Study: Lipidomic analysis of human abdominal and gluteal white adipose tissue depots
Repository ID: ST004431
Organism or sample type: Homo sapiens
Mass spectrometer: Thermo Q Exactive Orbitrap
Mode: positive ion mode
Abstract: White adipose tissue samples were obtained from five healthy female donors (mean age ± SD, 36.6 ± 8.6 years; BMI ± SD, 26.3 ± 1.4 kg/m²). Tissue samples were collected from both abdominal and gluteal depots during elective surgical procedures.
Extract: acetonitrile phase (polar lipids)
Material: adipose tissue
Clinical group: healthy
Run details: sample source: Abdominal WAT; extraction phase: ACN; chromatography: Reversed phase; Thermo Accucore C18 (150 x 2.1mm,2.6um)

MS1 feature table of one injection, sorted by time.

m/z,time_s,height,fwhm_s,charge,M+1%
395.2886,210,2.5e5,16,-,-
466.4112,210,1.9e5,16,-,-
502.3751,210,1.5e5,83,-,-
558.4028,210,1.4e5,101,-,-
581.4009,210,1.2e5,40,-,-
320.3164,210,1.2e5,24,-,-
417.8038,210,9.3e4,155,-,-
421.3530,213,3.0e5,13,-,-
477.3589,213,2.1e5,19,-,-
682.3650,216,5.0e5,53,1,38
758.4959,216,4.8e5,16,-,-
637.3065,216,3.6e5,40,-,-
422.3850,216,1.6e5,11,-,-
860.5971,216,7.8e4,369,-,-
255.2326,216,7.4e4,81,-,-
476.3081,216,6.2e4,126,-,-
337.2356,218,4.5e5,8,-,-
360.3116,218,3.2e5,11,-,-
286.2746,218,2.7e5,11,-,-
332.2801,218,1.6e5,8,-,-
419.7761,218,1.5e5,91,-,-
305.9129,218,1.1e5,163,-,-
430.8547,218,7.1e4,107,-,-
429.2626,218,7.0e4,81,-,-
882.5706,218,6.9e4,51,-,-
425.3675,218,6.0e4,65,-,-
450.3223,218,5.3e4,70,-,-
456.2312,218,5.3e4,27,-,-
363.1727,218,4.3e4,22,-,-
375.3227,221,2.6e5,224,1,21
356.9103,221,1.8e5,453,-,-
334.3040,221,6.0e4,16,-,-
379.8569,221,5.3e4,27,-,-
342.3009,221,4.8e4,22,-,-
728.4505,224,2.5e5,11,-,-
666.4361,224,1.5e5,11,-,-
362.8667,224,1.3e5,144,-,-
262.8886,224,1.0e5,184,-,-
351.3309,224,1.0e5,22,-,-
746.5637,224,8.5e4,110,-,-
306.2433,224,6.2e4,104,-,-
257.1373,224,5.0e4,102,-,-
507.1394,224,4.5e4,56,-,-
311.2952,227,7.1e4,91,-,-
463.8034,227,6.1e4,48,-,-
514.8789,227,5.1e4,19,-,-
602.4444,227,4.7e4,16,-,-
506.3622,229,2.2e5,13,-,-
764.4114,229,2.1e5,14,-,-
696.4371,229,2.0e5,13,-,-
659.2892,229,8.5e4,67,-,-
483.8437,229,5.9e4,51,-,-
547.3179,232,4.8e5,8,-,-
482.3622,232,4.7e5,13,-,-
390.3134,232,1.9e5,11,-,-
412.2965,232,1.0e5,11,-,-
644.4962,232,6.4e4,120,-,-
498.8433,232,4.7e4,48,-,-
545.4627,232,4.5e4,35,-,-
431.8590,232,4.2e4,19,-,-
510.3569,235,1.9e5,13,-,-
482.8565,235,6.1e4,59,-,-
280.8911,235,4.7e4,27,-,-
418.3175,237,4.1e5,8,-,-
385.2752,237,1.6e5,112,-,-
284.8706,237,1.5e5,275,-,-
313.3666,237,1.3e5,184,-,-
384.3116,237,7.9e4,11,-,-
557.4464,237,4.7e4,35,-,-
467.4585,240,1.3e5,16,-,-
353.3426,240,9.2e4,35,-,-
584.4551,240,8.6e4,16,-,-
329.3616,240,5.3e4,24,-,-
434.7818,240,5.3e4,46,-,-
755.5335,243,2.2e5,11,2,77
324.2176,243,1.4e5,369,-,-
435.3703,243,1.2e5,27,-,-
496.4050,243,7.8e4,13,-,-
298.2464,243,5.6e4,51,-,-
358.1514,243,4.6e4,32,-,-
256.2643,245,3.1e5,13,-,-
733.5205,245,2.9e5,13,2,80
650.4414,245,2.2e5,19,1,33
286.2299,245,2.2e5,13,-,-
369.3851,245,2.1e5,13,-,-
457.3515,245,1.2e5,16,-,-
269.2271,245,1.1e5,11,-,-
439.8170,245,6.8e4,104,-,-
554.4197,245,5.0e4,35,-,-
686.4981,245,4.8e4,35,-,-
374.8401,245,4.4e4,40,-,-
304.1552,245,4.3e4,35,-,-
711.5074,248,3.6e5,13,2,79
259.1700,248,3.3e5,11,-,-
298.3477,248,2.9e5,27,1,23
765.3746,248,2.0e5,11,1,40
400.1825,248,1.5e5,120,-,-
443.8333,248,4.6e4,13,-,-
328.0823,248,4.2e4,24,-,-
311.8694,248,4.0e4,13,-,-
689.4943,251,4.0e5,13,2,74
391.3429,251,2.7e5,19,-,-
428.3750,251,2.6e5,11,-,-
341.3058,251,1.6e5,1739,-,-
461.8303,251,7.1e4,94,-,-
270.2152,251,4.8e4,70,-,-
316.2854,251,4.0e4,21,-,-
772.4772,253,1.8e5,13,1,55
518.3708,253,1.7e5,13,-,-
400.3799,253,1.6e5,13,-,-
440.3153,253,1.5e5,11,-,-
546.4015,253,1.3e5,30,-,-
379.8571,253,4.4e4,16,-,-
645.4681,256,4.4e5,19,2,64
667.4811,256,3.9e5,13,2,75
341.2697,256,4.8e4,54,-,-
337.2170,256,4.5e4,24,-,-
326.3063,259,3.2e5,13,-,-
374.3641,259,1.4e5,11,-,-
270.3163,259,9.7e4,104,-,-
385.3797,259,8.3e4,24,-,-
356.3534,259,7.9e4,73,-,-
373.9007,259,7.1e4,205,-,-
365.3466,259,6.4e4,11,-,-
375.8453,259,5.2e4,48,-,-
442.1262,259,4.8e4,56,-,-
393.2992,259,4.6e4,11,-,-
623.4547,261,4.7e5,22,2,68
376.3199,261,3.8e5,11,-,-
354.3377,261,3.2e5,11,-,-
371.1024,261,3.0e5,11,-,-
336.3271,261,1.8e5,11,-,-
537.2736,264,5.1e5,16,-,-
601.4416,264,4.9e5,24,2,67
427.3906,264,1.3e5,16,-,-
401.1760,264,4.9e4,22,-,-
561.8668,264,4.5e4,24,-,-
802.5233,267,2.9e5,11,-,-
342.3010,267,5.4e4,27,-,-
368.2207,269,7.7e4,107,-,-
557.4152,272,4.2e5,35,2,72
392.2657,272,2.4e5,373,-,-
420.2971,272,7.0e4,59,-,-
535.4020,275,4.7e5,30,2,50
546.3547,275,3.5e5,11,-,-
434.3207,275,2.1e5,8,2,48
282.2799,275,1.5e5,27,-,-
314.3061,275,8.5e4,16,-,-
372.3484,275,5.7e4,22,-,-
362.2908,275,4.9e4,43,-,-
513.3890,278,3.5e5,27,2,59
363.2936,278,3.3e5,118,1,20
270.2799,278,2.4e5,22,-,-
385.2109,278,1.6e5,128,-,-
390.3226,278,9.3e4,149,-,-
441.8885,278,7.5e4,251,-,-
521.8507,278,5.1e4,27,-,-
364.3430,280,4.2e5,14,-,-
347.3165,280,2.6e5,11,-,-
393.2905,280,1.6e5,16,-,-
384.3117,280,1.6e5,11,-,-
412.4161,280,1.3e5,16,-,-
412.3068,280,1.2e5,11,-,-
391.8302,280,7.6e4,262,-,-
341.2332,280,5.5e4,67,-,-
443.8334,280,5.4e4,22,-,-
470.8532,280,4.9e4,43,-,-
491.3757,283,3.1e5,59,2,53
1146.6979,283,2.2e5,8,-,-
306.8524,283,2.0e5,504,-,-
636.7824,283,1.1e5,11,-,-
385.2357,283,8.3e4,80,-,-
964.7164,283,7.8e4,16,-,-
469.3629,286,2.0e5,43,2,60
448.2928,286,9.7e4,259,-,-
581.4013,286,7.0e4,16,-,-
452.3387,286,6.7e4,32,-,-
607.0966,288,2.2e5,13,3,90
303.2901,288,2.2e5,16,-,-
325.2723,288,1.1e5,35,-,-
414.1838,288,1.1e5,371,-,-
876.6638,288,1.0e5,62,-,-
920.6903,288,6.8e4,40,-,-
427.6002,288,5.7e4,51,-,-
592.4211,291,3.0e5,11,3,76
447.3490,291,1.3e5,67,2,37
388.2551,291,1.0e5,369,-,-
554.4636,291,5.7e4,22,-,-
490.3761,291,5.7e4,32,-,-
269.1755,291,4.6e4,24,-,-
577.7459,294,2.7e5,11,3,96
409.3118,294,1.5e5,11,-,-
832.6368,294,1.3e5,35,-,-
858.1030,294,1.1e5,11,-,-
414.8684,294,7.4e4,291,-,-
563.0704,296,3.0e5,13,3,91
495.4898,296,2.1e5,16,-,-
835.5877,296,1.6e5,16,2,103
356.2794,296,8.9e4,75,-,-
788.5438,296,4.8e4,24,-,-
